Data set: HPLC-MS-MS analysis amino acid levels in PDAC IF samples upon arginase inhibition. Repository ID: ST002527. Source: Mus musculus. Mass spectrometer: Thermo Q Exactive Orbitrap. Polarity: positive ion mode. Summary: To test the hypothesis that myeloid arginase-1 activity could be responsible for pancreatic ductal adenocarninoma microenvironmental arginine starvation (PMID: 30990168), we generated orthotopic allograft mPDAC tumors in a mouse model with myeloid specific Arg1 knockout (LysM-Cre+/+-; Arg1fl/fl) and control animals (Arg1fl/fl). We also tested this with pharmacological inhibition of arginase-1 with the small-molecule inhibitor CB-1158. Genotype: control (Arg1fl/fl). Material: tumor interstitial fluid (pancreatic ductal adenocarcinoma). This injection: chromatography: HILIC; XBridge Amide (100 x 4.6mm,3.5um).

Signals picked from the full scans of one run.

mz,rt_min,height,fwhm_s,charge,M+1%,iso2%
283.175,4.74,1.2e5,37,-,-,-
185.128,4.74,1.1e5,36,-,-,-
192.147,4.74,8.3e4,28,-,-,-
190.924,4.74,3.4e4,12,-,-,-
192.140,4.74,3.0e4,32,-,-,-
111.092,4.76,8.5e4,71,-,-,-
261.131,4.79,8.0e5,32,1,12,-
300.201,4.79,7.1e5,35,-,-,-
301.284,4.79,5.7e5,20,1,19,-
305.157,4.79,4.4e5,30,1,12,-
349.183,4.79,1.5e5,29,-,-,-
393.209,4.79,9.0e4,33,-,-,-
83.058,4.79,8.5e4,22,-,-,-
102.091,4.79,5.0e4,87,-,-,-
192.145,4.79,4.8e4,22,-,-,-
180.109,4.79,3.9e4,54,-,-,-
183.113,4.79,3.5e4,16,-,-,-
341.228,4.79,3.1e4,33,-,-,-
217.104,4.81,8.4e5,34,1,8,-
233.078,4.81,7.5e5,34,-,-,-
297.202,4.81,9.9e4,32,-,-,-
354.235,4.81,5.1e4,23,-,-,-
332.244,4.81,4.2e4,37,-,-,-
241.191,4.81,3.6e4,31,-,-,-
123.941,4.86,3.4e5,58,-,-,-
253.175,4.86,4.7e4,34,-,-,-
148.993,4.86,4.5e4,58,-,-,-
226.180,4.86,3.9e4,42,-,-,-
177.039,4.86,3.5e4,14,-,-,-
81.047,4.86,3.3e4,41,-,-,-
194.066,4.86,3.1e4,15,-,-,-
105.066,4.86,3.0e4,60,-,-,-
302.243,4.88,6.7e4,42,-,-,-
208.918,4.88,5.4e4,50,-,-,-
242.864,4.88,3.4e4,47,-,-,-
141.913,4.91,1.3e5,57,-,-,-
174.132,4.91,3.7e4,61,-,-,-
176.992,4.91,3.5e4,39,-,-,-
353.232,4.93,2.1e5,25,-,-,-
114.091,4.93,1.7e5,80,-,-,-
240.866,4.93,1.5e5,47,-,-,-
224.892,4.93,1.5e5,48,-,-,-
369.285,4.93,1.4e5,33,-,-,-
314.217,4.93,1.1e5,36,-,-,-
291.120,4.93,1.0e5,39,-,-,-
354.274,4.93,7.3e4,39,-,-,-
275.146,4.93,6.8e4,35,-,-,-
319.172,4.93,5.9e4,39,-,-,-
158.165,4.93,5.1e4,60,-,-,-
309.869,4.93,3.6e4,36,-,-,-
209.138,4.93,3.4e4,39,-,-,-
139.086,4.93,3.4e4,57,-,-,-
363.199,4.93,3.2e4,32,-,-,-
398.312,4.96,4.3e5,31,1,23,-
484.206,4.96,3.4e5,12,1,16,-
489.162,4.96,2.2e5,13,1,20,-
206.982,4.96,1.9e5,38,-,-,-
233.201,4.96,1.1e5,23,-,-,-
175.034,4.96,8.8e4,38,-,-,-
107.967,4.96,8.3e4,58,-,-,-
250.201,4.96,6.4e4,20,-,-,-
270.191,4.96,6.2e4,36,-,-,-
343.258,4.96,6.1e4,23,-,-,-
325.843,4.96,5.5e4,39,-,-,-
121.974,4.96,5.3e4,20,-,-,-
388.268,4.96,5.1e4,16,-,-,-
164.967,4.96,4.1e4,57,-,-,-
253.165,4.96,3.9e4,38,-,-,-
477.309,4.96,3.7e4,35,-,-,-
459.351,4.96,3.7e4,16,-,-,-
148.097,4.96,3.4e4,69,-,-,-
81.042,4.96,3.3e4,60,-,-,-
372.274,4.96,3.2e4,20,-,-,-
383.802,4.96,3.0e4,23,-,-,-
174.149,4.98,6.2e5,35,1,8,-
453.343,4.98,6.2e5,29,1,28,5
491.299,4.98,4.0e5,16,1,22,6
362.241,4.98,2.5e5,37,1,19,-
470.369,4.98,1.2e5,19,1,26,-
193.157,4.98,8.1e4,36,-,-,-
323.128,4.98,5.7e4,31,-,-,-
213.160,4.98,4.9e4,50,-,-,-
372.757,4.98,4.0e4,35,-,-,-
125.939,4.98,3.1e4,42,-,-,-
357.285,4.98,3.0e4,36,-,-,-
340.259,5.00,2.7e5,38,-,-,-
235.076,5.00,5.3e4,31,-,-,-
287.235,5.00,3.9e4,39,-,-,-
123.049,5.00,3.2e4,26,-,-,-
192.174,5.03,5.0e4,33,-,-,-
280.096,5.03,4.0e4,67,-,-,-
83.052,5.03,3.3e4,40,-,-,-
192.966,5.03,3.0e4,38,-,-,-
114.066,5.06,8.6e5,74,-,-,-
236.166,5.06,5.3e4,22,-,-,-
282.851,5.06,4.9e4,48,-,-,-
249.157,5.08,3.0e5,40,-,-,-
173.078,5.08,1.3e5,35,-,-,-
301.205,5.08,8.1e4,33,-,-,-
300.822,5.08,4.2e4,51,-,-,-
189.052,5.10,1.7e5,35,-,-,-
438.378,5.10,4.2e4,28,-,-,-
316.796,5.10,3.2e4,41,-,-,-
356.783,5.17,3.6e4,39,-,-,-
172.153,5.25,4.4e4,70,-,-,-
298.824,5.27,7.6e4,44,-,-,-
184.060,5.27,3.9e4,45,-,-,-
341.817,5.27,3.8e4,38,-,-,-
124.087,5.30,3.8e5,74,-,-,-
286.248,5.30,9.9e4,25,-,-,-
123.059,5.30,5.2e4,26,-,-,-
100.039,5.30,4.1e4,55,-,-,-
328.232,5.30,3.6e4,18,-,-,-
474.326,5.30,3.1e4,16,-,-,-
273.228,5.32,6.8e4,15,-,-,-
314.798,5.32,5.3e4,41,-,-,-
127.123,5.32,4.5e4,61,-,-,-
394.352,5.32,3.5e4,45,-,-,-
482.404,5.32,3.1e4,26,-,-,-
374.754,5.37,3.3e4,37,-,-,-
98.071,5.37,3.1e4,70,-,-,-
96.922,5.40,8.3e5,9,-,-,-
74.096,5.40,2.6e5,76,-,-,-
98.919,5.40,2.2e5,9,-,-,-
197.873,5.40,1.8e5,10,-,-,-
116.891,5.40,1.0e5,6,-,-,-
306.238,5.40,8.9e4,6,-,-,-
215.844,5.40,8.2e4,9,-,-,-
273.803,5.40,7.8e4,9,-,-,-
287.779,5.40,7.5e4,6,-,-,-
245.115,5.40,7.1e4,69,-,-,-
181.899,5.40,6.9e4,58,-,-,-
199.870,5.40,6.4e4,18,-,-,-
102.034,5.40,5.0e4,14,-,-,-
255.832,5.40,4.5e4,16,-,-,-
137.948,5.40,4.4e4,4,-,-,-
298.096,5.40,4.1e4,23,-,-,-
86.024,5.40,4.0e4,47,-,-,-
331.761,5.40,3.9e4,6,-,-,-
110.060,5.40,3.9e4,71,-,-,-
81.047,5.40,3.8e4,23,-,-,-
349.162,5.40,3.6e4,15,-,-,-
181.170,5.40,3.4e4,16,-,-,-
229.141,5.40,3.2e4,66,-,-,-
193.001,5.40,3.1e4,13,-,-,-
188.958,5.40,3.1e4,16,-,-,-
374.362,5.42,2.9e5,7,1,21,-
207.124,5.42,1.8e5,6,-,-,-
393.188,5.42,5.9e4,7,-,-,-
166.097,5.42,5.7e4,29,-,-,-
165.113,5.42,4.9e4,73,-,-,-
230.140,5.42,4.3e4,13,-,-,-
372.347,5.45,3.2e5,7,-,-,-
104.071,5.45,2.2e5,10,-,-,-
356.352,5.45,1.1e5,7,-,-,-
65.019,5.45,5.4e4,7,-,-,-
330.336,5.47,2.9e5,9,-,-,-
416.285,5.47,1.2e5,6,-,-,-
460.310,5.47,1.2e5,7,-,-,-
469.195,5.47,9.1e4,7,-,-,-
429.291,5.47,8.6e4,9,-,-,-
250.201,5.47,7.3e4,16,-,-,-
174.149,5.49,6.6e5,7,-,-,-
431.240,5.49,6.2e5,5,-,-,-
270.315,5.49,5.2e5,7,-,-,-
298.347,5.49,4.6e5,7,-,-,-
214.253,5.49,4.2e5,7,-,-,-
369.286,5.49,4.2e5,8,-,-,-
299.161,5.49,4.0e5,5,-,-,-
300.289,5.49,3.8e5,7,-,-,-
372.243,5.49,3.5e5,6,-,-,-
335.221,5.49,3.5e5,8,1,27,-
358.228,5.49,3.5e5,6,-,-,-
96.802,5.49,3.4e5,7,-,-,-
288.289,5.49,3.2e5,7,-,-,-
326.377,5.49,3.2e5,5,-,-,-
369.383,5.49,2.8e5,6,-,-,-
354.275,5.49,2.8e5,5,-,-,-
242.284,5.49,2.7e5,7,-,-,-
67.042,5.49,2.3e5,90,-,-,-
302.305,5.49,2.3e5,8,-,-,-
246.152,5.49,2.2e5,5,-,-,-
358.242,5.49,2.1e5,5,-,-,-
446.294,5.49,2.1e5,7,-,-,-
286.310,5.49,2.0e5,6,-,-,-
490.321,5.49,1.9e5,5,-,-,-
314.217,5.49,1.9e5,5,-,-,-
313.321,5.49,1.9e5,7,-,-,-
450.358,5.49,1.8e5,6,-,-,-
402.269,5.49,1.8e5,5,-,-,-
101.095,5.49,1.8e5,4,-,-,-
89.059,5.49,1.8e5,4,-,-,-
138.091,5.49,1.8e5,8,-,-,-
317.211,5.49,1.5e5,6,-,-,-
312.362,5.49,1.5e5,6,-,-,-
318.279,5.49,1.4e5,6,-,-,-
243.099,5.49,1.4e5,5,-,-,-
343.188,5.49,1.4e5,5,-,-,-
193.156,5.49,1.1e5,7,-,-,-
316.320,5.49,1.1e5,7,-,-,-
466.173,5.49,1.0e5,8,-,-,-
320.294,5.49,1.0e5,6,-,-,-
467.224,5.49,9.3e4,7,-,-,-
352.247,5.49,9.2e4,7,-,-,-
438.341,5.49,9.1e4,6,-,-,-
274.274,5.49,7.9e4,8,-,-,-
403.208,5.49,7.4e4,10,-,-,-
146.060,5.49,6.4e4,4,-,-,-
328.320,5.49,5.4e4,9,-,-,-
282.279,5.49,5.3e4,9,-,-,-
106.291,5.49,3.6e4,5,-,-,-
453.209,5.51,8.1e5,7,1,19,-
476.306,5.51,7.6e5,6,1,29,-
402.358,5.51,6.0e5,7,1,29,-
448.341,5.51,5.5e5,7,1,29,-
228.268,5.51,5.2e5,6,-,-,-
456.403,5.51,5.0e5,7,1,30,-
200.237,5.51,4.2e5,6,-,-,-
283.175,5.51,3.9e5,7,-,-,-
454.389,5.51,3.5e5,7,1,28,-
452.373,5.51,3.5e5,6,1,30,-
430.390,5.51,3.4e5,6,1,23,-
314.341,5.51,2.9e5,7,1,25,-
371.327,5.51,2.6e5,7,-,-,-
414.357,5.51,2.6e5,6,-,-,-
244.263,5.51,2.4e5,6,-,-,-
268.203,5.51,2.2e5,7,-,-,-
274.191,5.51,2.0e5,7,-,-,-
401.261,5.51,1.9e5,7,2,51,-
423.274,5.51,1.9e5,7,2,38,-
422.325,5.51,1.8e5,6,-,-,-
285.290,5.51,1.7e5,7,-,-,-
184.073,5.51,1.6e5,8,-,-,-
374.326,5.51,1.5e5,6,-,-,-
372.274,5.51,1.5e5,7,-,-,-
459.487,5.51,1.4e5,6,-,-,-
144.102,5.51,1.4e5,10,-,-,-
218.190,5.51,1.3e5,6,-,-,-
141.102,5.51,1.3e5,14,-,-,-
379.249,5.51,1.2e5,7,-,-,-
206.982,5.51,1.0e5,8,-,-,-
191.008,5.51,1.0e5,8,-,-,-
484.435,5.51,9.5e4,6,-,-,-
379.173,5.51,9.0e4,7,-,-,-
416.373,5.51,8.8e4,6,-,-,-
423.198,5.51,8.0e4,8,-,-,-
399.357,5.51,7.2e4,7,-,-,-
125.000,5.51,6.6e4,7,-,-,-
89.059,5.51,6.0e4,5,-,-,-
169.133,5.51,4.4e4,40,-,-,-
136.076,5.51,4.3e4,11,-,-,-
399.250,5.51,3.4e4,39,-,-,-
296.170,5.51,3.3e4,10,-,-,-
409.183,5.54,8.6e5,7,1,15,-
192.156,5.54,6.5e5,10,-,-,-
212.149,5.54,5.6e5,8,-,-,-
497.235,5.54,5.3e5,7,1,17,-
261.131,5.54,4.1e5,9,-,-,-
386.326,5.54,2.3e5,7,-,-,-
467.300,5.54,2.2e5,8,-,-,-
431.177,5.54,1.9e5,11,-,-,-
489.313,5.54,1.8e5,10,2,66,-
241.191,5.54,1.2e5,8,-,-,-
492.368,5.54,9.2e4,6,-,-,-
252.230,5.54,7.7e4,8,-,-,-
133.086,5.54,7.0e4,14,-,-,-
186.221,5.54,6.8e4,7,-,-,-
437.235,5.54,6.4e4,7,-,-,-
326.243,5.54,5.6e4,6,-,-,-
84.044,5.54,3.4e4,11,-,-,-
217.104,5.56,5.7e5,9,-,-,-
467.248,5.56,3.8e5,11,1,18,-
394.294,5.56,3.6e5,9,1,31,-
305.157,5.56,2.6e5,7,-,-,-
349.182,5.56,1.5e5,10,-,-,-
69.045,5.56,1.4e5,9,-,-,-
456.416,5.56,1.4e5,6,-,-,-
318.300,5.56,1.2e5,13,-,-,-
185.165,5.56,1.1e5,11,-,-,-
288.253,5.56,1.1e5,6,-,-,-
393.209,5.56,9.5e4,8,-,-,-
124.052,5.59,8.1e5,9,1,7,-
164.082,5.59,5.1e5,9,-,-,-
228.173,5.59,1.2e5,9,-,-,-
494.360,5.59,1.0e5,6,-,-,-
209.165,5.59,9.7e4,7,-,-,-
440.309,5.59,8.3e4,7,-,-,-
412.268,5.59,8.3e4,11,-,-,-
163.133,5.59,5.6e4,17,-,-,-
115.070,5.59,4.1e4,43,-,-,-
206.139,5.61,2.8e5,10,-,-,-
119.060,5.61,1.5e5,10,-,-,-
367.271,5.61,1.3e5,9,-,-,-
80.049,5.61,1.2e5,14,-,-,-
392.278,5.61,1.1e5,9,-,-,-
299.305,5.61,1.0e5,6,-,-,-
351.297,5.61,8.8e4,7,-,-,-
253.132,5.61,8.5e4,7,-,-,-
79.041,5.61,8.1e4,9,-,-,-
99.055,5.61,7.7e4,75,-,-,-
268.263,5.61,7.1e4,9,-,-,-
143.081,5.61,6.9e4,16,-,-,-
123.694,5.61,5.8e4,13,-,-,-
433.198,5.61,5.0e4,9,-,-,-
280.096,5.61,4.7e4,37,-,-,-
468.368,5.61,4.7e4,19,-,-,-
208.154,5.63,5.7e5,10,1,8,-
168.123,5.63,4.5e5,9,-,-,-
272.185,5.63,1.7e5,9,-,-,-
123.044,5.63,1.0e5,9,-,-,-
123.069,5.63,9.6e4,10,-,-,-
123.064,5.63,9.4e4,7,-,-,-
358.291,5.63,4.5e4,14,-,-,-
343.295,5.66,8.6e5,10,1,21,-
176.992,5.66,2.6e5,11,-,-,-
185.128,5.66,2.2e5,18,-,-,-
381.251,5.66,1.4e5,10,-,-,-
83.063,5.66,9.7e4,19,-,-,-
324.264,5.66,8.6e4,7,-,-,-
243.181,5.66,8.5e4,7,-,-,-
223.084,5.66,6.9e4,9,-,-,-
490.329,5.66,6.2e4,9,-,-,-
376.258,5.66,5.0e4,13,-,-,-
472.399,5.66,4.6e4,9,-,-,-
488.311,5.66,4.4e4,9,-,-,-
317.099,5.66,3.2e4,13,-,-,-
192.966,5.68,2.4e5,10,-,-,-
441.331,5.68,1.2e5,11,1,30,-
161.018,5.68,8.3e4,11,-,-,-
282.217,5.68,5.7e4,9,-,-,-
197.090,5.68,4.5e4,10,-,-,-
466.351,5.68,4.5e4,13,-,-,-
284.056,5.68,4.5e4,7,-,-,-
105.066,5.68,3.6e4,38,-,-,-
390.262,5.68,3.1e4,7,-,-,-
244.191,5.70,6.7e5,12,1,12,-
226.180,5.70,2.5e5,13,-,-,-
134.081,5.70,1.8e5,15,-,-,-
282.146,5.70,1.4e5,12,-,-,-
266.173,5.70,1.1e5,12,-,-,-
83.058,5.70,9.6e4,17,-,-,-
245.115,5.70,4.7e4,55,-,-,-
262.074,5.70,3.7e4,13,-,-,-
194.964,5.70,3.7e4,9,-,-,-
368.279,5.73,6.4e5,10,-,-,-
357.286,5.73,3.0e5,12,-,-,-
302.243,5.73,2.1e5,12,1,22,-
331.205,5.73,1.6e5,10,1,17,-
335.211,5.73,7.6e4,13,-,-,-
311.243,5.73,4.8e4,13,-,-,-
212.971,5.73,3.5e4,9,-,-,-
226.987,5.73,3.2e4,7,-,-,-
186.988,5.75,8.5e4,12,-,-,-
452.313,5.75,8.4e4,14,-,-,-
202.962,5.75,7.1e4,12,-,-,-
381.214,5.75,7.1e4,13,-,-,-
247.009,5.75,4.1e4,10,-,-,-
109.076,5.75,3.1e4,22,-,-,-
303.239,5.78,6.9e4,12,-,-,-
343.259,5.80,5.1e5,13,-,-,-
401.312,5.83,3.8e5,12,1,18,-
118.066,5.83,1.7e5,26,-,-,-
462.321,5.83,1.4e5,10,1,32,-
111.055,5.83,1.3e5,27,-,-,-
221.170,5.83,6.6e4,12,-,-,-
157.170,5.83,4.6e4,13,-,-,-
226.159,5.83,3.6e4,6,-,-,-
477.308,5.83,3.1e4,9,-,-,-
365.241,5.83,3.0e4,9,-,-,-
271.274,5.85,2.6e5,10,1,17,-
462.297,5.85,2.5e5,9,1,22,-
444.368,5.85,2.4e5,10,1,24,-
476.254,5.85,1.9e5,12,-,-,-
460.279,5.85,1.0e5,10,-,-,-
356.279,5.85,7.5e4,12,-,-,-
137.943,5.85,3.9e4,40,-,-,-
221.055,5.85,3.5e4,10,-,-,-
100.039,5.85,3.4e4,32,-,-,-
81.042,5.85,3.2e4,30,-,-,-
304.223,5.87,1.7e5,12,1,17,-
131.081,5.87,1.2e5,16,-,-,-
348.274,5.87,7.9e4,17,-,-,-
366.263,5.87,6.7e4,10,-,-,-
416.267,5.90,4.9e4,14,-,-,-
407.240,5.90,4.7e4,14,-,-,-
236.915,5.90,4.1e4,30,-,-,-
212.118,5.92,4.0e5,13,1,17,-
442.353,5.92,3.1e5,10,1,24,-
302.305,5.92,1.9e5,12,-,-,-
124.083,5.92,1.1e5,10,-,-,-
322.233,5.92,9.4e4,12,-,-,-
228.159,5.92,5.1e4,14,-,-,-
274.274,5.92,4.7e4,26,-,-,-
284.126,5.92,4.4e4,12,-,-,-
261.073,5.92,4.3e4,13,-,-,-
316.920,5.92,4.1e4,32,-,-,-
302.214,5.94,4.5e5,10,1,16,-
342.263,5.94,4.3e5,13,1,17,41
423.214,5.94,1.6e5,13,1,21,-
436.282,5.94,8.3e4,10,-,-,-
